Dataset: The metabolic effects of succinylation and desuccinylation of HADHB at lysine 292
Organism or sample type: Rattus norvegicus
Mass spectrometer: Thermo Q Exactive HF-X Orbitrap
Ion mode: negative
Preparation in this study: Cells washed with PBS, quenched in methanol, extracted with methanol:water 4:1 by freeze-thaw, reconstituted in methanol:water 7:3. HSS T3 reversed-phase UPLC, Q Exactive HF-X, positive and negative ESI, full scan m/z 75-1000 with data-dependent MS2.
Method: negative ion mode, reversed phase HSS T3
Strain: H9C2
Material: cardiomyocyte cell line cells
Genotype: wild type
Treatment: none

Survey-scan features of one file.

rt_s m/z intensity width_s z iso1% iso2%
150 547.9577 1.3e6 6 - - -
150 402.0102 1.1e6 10 - - -
150 144.0657 8.4e5 4 - - -
151 171.0114 3.1e6 8 - - -
151 370.5787 2.9e6 10 2 27 -
151 202.9954 2.2e6 7 - - -
151 507.1562 2.2e6 7 - - -
151 168.0191 1.6e6 4 - - -
152 227.0420 5.3e6 5 - - -
152 158.0810 3.7e6 13 - - -
152 149.0085 1.6e6 7 - - -
152 169.0160 1.1e6 6 - - -
152 246.0794 1.0e6 4 - - -
153 164.8351 8.9e5 7 - - -
153 784.1461 3.5e6 8 1 43 -
153 126.0007 3.4e6 19 - - -
153 127.0387 3.4e6 10 - - -
153 169.9910 3.3e6 12 - - -
153 293.1131 3.0e6 7 - - -
153 252.0878 1.5e6 9 - - -
153 130.0492 1.1e6 21 - - -
153 535.0801 1.1e6 14 - - -
153 482.9604 9.7e5 16 - - -
153 115.0582 8.1e5 13 - - -
153 170.0814 7.2e5 7 - - -
154 382.5496 3.0e6 16 - - -
154 293.1507 2.4e6 5 - - -
154 85.0283 2.3e6 20 - - -
154 328.1502 1.6e6 5 - - -
154 122.0236 1.5e6 31 - - -
154 259.0211 1.1e6 35 - - -
154 83.0489 9.0e5 12 - - -
154 137.0345 8.9e5 26 - - -
154 216.9177 7.6e5 18 - - -
154 327.1336 7.2e5 3 - - -
155 249.0138 4.6e6 11 - - -
155 113.0233 3.7e6 285 - - -
155 391.5706 2.7e6 5 - - -
155 241.0690 1.9e6 10 - - -
155 452.1154 1.2e6 8 - - -
